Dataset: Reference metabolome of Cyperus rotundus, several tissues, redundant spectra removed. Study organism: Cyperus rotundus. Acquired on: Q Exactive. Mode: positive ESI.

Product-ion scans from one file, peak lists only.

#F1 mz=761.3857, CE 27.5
67.0550 1
79.0546 1
81.0705 1
91.0548 1
93.0707 1
95.0861 1
184.0738 1
290.2381 1
335.2598 1
535.2694 2
545.3887 1
546.3889 2
617.3091 1
694.0392 1
761.3860 100

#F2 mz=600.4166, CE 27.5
67.0548 42
79.0547 48
81.0706 35
83.0498 32
91.0547 76
93.0704 79
95.0493 35
95.0861 58
105.0701 98
107.0860 57
109.1014 35
119.0856 95
121.1011 67
123.0808 41
129.0701 34
131.0855 44
133.1010 54
135.0804 48
143.0855 59
145.1009 69
157.1009 100
159.1165 32
160.0880 49
165.0913 69
171.1171 40
175.1118 35
185.1323 38
197.1316 42
203.1429 37
221.1531 90
233.1537 35
303.1949 49
352.2393 94
365.2481 32
520.3532 67
600.4150 42

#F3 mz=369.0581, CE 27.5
56.9657 9
69.8970 17
69.9013 27
70.0658 12
85.0289 15
98.9754 15
116.9868 9
127.0393 15
132.0841 10
154.9715 7
163.0386 12
177.0074 9
208.9533 8
219.0169 9
369.0579 100

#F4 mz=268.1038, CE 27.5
136.0617 100
268.1039 6

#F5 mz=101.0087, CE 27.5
55.0550 5
56.0503 42
56.9656 13
57.0343 2
57.0455 8
58.0659 3
58.9615 4
59.0612 100
60.0452 23
60.9584 10
72.0688 3
72.0816 2
74.0607 8
79.0184 4
83.0150 4
83.0610 9
84.0449 10
88.0237 3
101.0085 11
